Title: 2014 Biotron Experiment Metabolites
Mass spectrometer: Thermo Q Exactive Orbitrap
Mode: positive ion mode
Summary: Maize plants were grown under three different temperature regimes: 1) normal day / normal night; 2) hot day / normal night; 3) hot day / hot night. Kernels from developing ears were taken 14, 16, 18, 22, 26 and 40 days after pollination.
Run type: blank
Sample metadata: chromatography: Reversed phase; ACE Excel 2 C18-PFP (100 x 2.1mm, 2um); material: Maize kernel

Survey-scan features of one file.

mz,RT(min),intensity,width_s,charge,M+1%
91.0297,2.39,3.9e5,3,-,-
95.0609,2.39,1.4e5,3,1,4
108.0695,2.39,1.4e5,3,-,-
100.0397,2.39,6.6e4,3,-,-
83.0612,2.39,1.3e5,1,-,-
108.0567,2.39,6.4e4,2,-,-
83.0611,2.49,8.9e4,1,1,5
92.0379,2.50,3.7e5,4,-,-
123.0647,2.50,6.6e4,2,-,-
124.0759,2.55,5.8e4,5,-,-
83.0613,2.59,1.2e5,2,-,-
123.0647,2.64,1.5e5,3,-,-
124.0758,2.65,8.1e4,3,-,-
163.0990,2.65,7.9e4,3,-,-
149.0925,2.65,7.9e4,4,-,-
79.0299,2.66,9.1e5,3,1,5
92.0378,2.66,5.8e5,3,-,-
83.0611,2.66,2.2e5,2,-,-
108.0567,2.66,9.4e4,3,-,-
83.0504,2.66,7.4e4,3,-,-
71.0373,2.66,5.7e4,2,-,-
107.0608,2.74,7.7e5,3,-,-
133.0643,2.74,4.8e5,3,-,-
93.0453,2.75,1.7e6,3,-,-
79.0301,2.75,1.5e6,3,1,5
80.0380,2.75,1.2e6,3,-,-
92.0379,2.75,1.0e6,3,-,-
91.0296,2.75,7.2e5,3,-,-
132.0564,2.75,6.6e5,3,-,-
95.0610,2.75,2.7e5,3,-,-
147.0790,2.75,2.5e5,3,1,11
140.0587,2.75,2.3e5,3,-,-
110.0482,2.75,2.2e5,3,-,-
112.0640,2.75,1.7e5,3,-,-
99.0797,2.75,1.1e5,3,-,-
86.0247,2.75,1.1e5,4,-,-
100.0397,2.75,1.1e5,3,-,-
106.0530,2.75,8.6e4,3,-,-
202.1078,2.75,7.5e4,2,-,-
95.0500,2.75,6.9e4,3,-,-
105.0449,2.75,6.5e4,3,-,-
111.0560,2.75,6.3e4,3,-,-
104.0374,2.75,6.0e4,2,-,-
174.0901,2.75,5.9e4,2,-,-
176.1051,2.75,4.6e5,3,1,10
83.0612,2.75,4.0e5,2,-,-
108.0696,2.75,2.5e5,3,1,4
108.0570,2.75,1.9e5,2,-,-
83.0504,2.75,1.2e5,3,-,-
163.0989,2.75,1.1e5,2,-,-
71.0374,2.75,8.7e4,2,-,-
126.0662,2.75,7.4e4,3,-,-
171.1492,2.75,7.0e4,2,-,-
99.0558,2.75,6.9e4,2,-,-
137.0949,2.75,5.3e4,3,-,-
132.0563,2.85,5.2e5,3,-,-
107.0607,2.85,5.2e5,4,-,-
133.0642,2.85,3.4e5,3,-,-
108.0695,2.85,1.9e5,4,-,-
140.0586,2.85,1.7e5,3,1,7
99.0798,2.85,8.0e4,4,-,-
126.0663,2.85,6.9e4,3,-,-
163.0990,2.85,6.4e4,4,-,-
176.1050,2.85,2.9e5,3,-,-
147.0789,2.85,1.8e5,3,1,10
112.0640,2.85,1.2e5,3,-,-
83.0503,2.85,8.2e4,3,-,-
202.1082,2.85,5.3e4,3,-,-
93.0452,2.86,1.0e6,4,-,-
79.0300,2.86,1.0e6,3,1,4
80.0379,2.86,7.5e5,3,-,-
83.0611,2.86,2.2e5,1,-,-
95.0609,2.86,1.5e5,4,1,6
110.0481,2.86,1.4e5,3,-,-
108.0569,2.86,1.3e5,2,-,-
106.0529,2.86,5.8e4,3,-,-
71.0373,2.86,5.8e4,2,-,-
92.0379,2.86,5.8e5,3,-,-
91.0296,2.86,5.1e5,4,-,-
126.0664,2.94,5.8e4,3,-,-
122.0597,2.94,9.7e4,4,-,-
81.0457,2.95,1.8e6,4,-,-
93.0452,2.95,9.4e5,4,-,-
79.0301,2.95,6.5e5,4,1,6
80.0379,2.95,6.3e5,4,-,-
92.0379,2.95,4.8e5,4,-,-
91.0296,2.95,4.3e5,4,-,-
107.0608,2.95,4.2e5,4,-,-
132.0564,2.95,4.0e5,4,-,-
133.0642,2.95,2.9e5,4,-,-
176.1050,2.95,2.3e5,4,1,10
108.0696,2.95,1.6e5,4,1,6
140.0587,2.95,1.4e5,4,1,7
95.0609,2.95,1.3e5,4,-,-
147.0789,2.95,1.3e5,4,-,-
110.0482,2.95,1.2e5,4,-,-
112.0640,2.95,1.1e5,4,-,-
86.0246,2.95,8.4e4,6,-,-
99.0800,2.95,7.3e4,4,-,-
100.0397,2.95,7.1e4,4,-,-
83.0612,2.96,1.5e5,1,-,-
108.0568,2.96,7.1e4,2,-,-
80.0380,3.04,9.4e5,3,-,-
92.0380,3.04,6.9e5,3,-,-
107.0608,3.04,6.0e5,3,-,-
132.0565,3.04,5.6e5,4,-,-
108.0696,3.04,2.0e5,3,1,3
95.0610,3.04,1.9e5,3,-,-
140.0589,3.04,1.8e5,3,-,-
110.0483,3.04,1.7e5,3,-,-
112.0641,3.04,1.3e5,3,-,-
100.0397,3.04,9.1e4,4,-,-
83.0505,3.04,7.7e4,2,-,-
176.1052,3.05,3.2e5,3,-,-
83.0613,3.05,1.9e5,2,-,-
108.0570,3.05,1.1e5,2,-,-
163.0993,3.05,8.5e4,3,-,-
106.0530,3.05,6.1e4,3,-,-
147.0791,3.05,1.9e5,3,-,-
126.0665,3.05,6.6e4,4,-,-
93.0453,3.06,1.2e6,3,-,-
79.0301,3.06,9.8e5,3,1,5
91.0297,3.06,5.6e5,3,-,-
133.0643,3.06,3.8e5,3,-,-
99.0800,3.06,9.3e4,3,-,-
86.0247,3.07,8.8e4,4,-,-
86.0246,3.15,8.2e4,3,-,-
93.0452,3.15,9.0e5,3,-,-
92.0379,3.15,4.6e5,2,-,-
91.0297,3.15,4.3e5,2,-,-
107.0607,3.15,4.1e5,3,-,-
95.0609,3.15,1.4e5,2,-,-
110.0482,3.15,1.2e5,3,-,-
83.0504,3.15,6.0e4,2,-,-
100.0397,3.15,6.0e4,3,-,-
79.0301,3.15,7.1e5,2,1,5
132.0564,3.15,4.5e5,2,-,-
133.0643,3.15,3.6e5,2,-,-
176.1050,3.15,2.7e5,2,1,8
147.0789,3.15,1.7e5,2,1,8
108.0695,3.15,1.4e5,2,1,8
83.0612,3.15,1.3e5,2,-,-
108.0567,3.15,8.1e4,2,-,-
124.0758,3.15,7.1e4,3,-,-
81.0457,3.16,1.9e6,3,-,-
80.0379,3.16,6.4e5,3,-,-
140.0588,3.16,1.4e5,3,-,-
112.0639,3.16,9.5e4,2,-,-
99.0801,3.16,6.9e4,3,-,-
149.0924,3.23,9.8e4,4,-,-
86.0246,3.23,7.8e4,4,-,-
100.0398,3.23,6.7e4,3,-,-
99.0799,3.23,6.6e4,3,-,-
83.0503,3.24,6.2e4,3,-,-
79.0301,3.26,8.1e5,3,1,6
83.0611,3.26,1.8e5,1,-,-
95.0609,3.26,1.6e5,3,-,-
108.0695,3.26,1.4e5,4,1,5
112.0639,3.26,1.1e5,3,-,-
108.0568,3.26,9.6e4,1,-,-
93.0452,3.26,9.0e5,3,-,-
80.0379,3.26,6.9e5,3,-,-
92.0378,3.26,5.2e5,3,-,-
91.0296,3.26,4.1e5,3,-,-
110.0481,3.26,1.1e5,3,-,-
202.1081,3.32,5.9e4,3,-,-
108.0696,3.33,1.9e5,4,-,-
112.0640,3.33,1.2e5,4,-,-
132.0564,3.33,5.7e5,4,-,-
107.0608,3.33,5.5e5,4,-,-
133.0643,3.33,4.3e5,4,-,-
140.0587,3.33,2.1e5,3,-,-
147.0789,3.33,1.9e5,4,1,11
110.0481,3.33,1.6e5,4,-,-
100.0398,3.33,8.1e4,4,-,-
126.0663,3.33,7.2e4,4,-,-
108.0568,3.33,1.3e5,2,-,-
176.1052,3.34,3.7e5,4,-,-
83.0612,3.34,2.8e5,2,1,4
71.0374,3.34,5.9e4,2,-,-
93.0453,3.34,1.2e6,4,-,-
80.0379,3.34,9.1e5,3,-,-
92.0379,3.34,7.0e5,3,-,-
91.0296,3.34,5.5e5,4,-,-
106.0530,3.34,6.7e4,4,-,-
79.0300,3.35,1.0e6,3,1,6
83.0504,3.35,8.2e4,3,-,-
163.0990,3.35,7.0e4,4,-,-
95.0610,3.35,1.7e5,4,-,-
99.0798,3.35,7.6e4,4,-,-
92.0378,3.43,3.8e5,2,-,-
91.0296,3.43,3.4e5,3,-,-
99.0801,3.43,5.7e4,3,-,-
83.0611,3.43,6.5e4,2,-,-
149.0923,3.47,7.4e4,2,-,-
100.0398,3.50,6.0e4,4,-,-
81.0457,3.50,1.7e6,4,-,-
79.0301,3.50,6.1e5,4,-,-
80.0379,3.50,5.4e5,4,-,-
147.0789,3.50,1.4e5,4,1,11
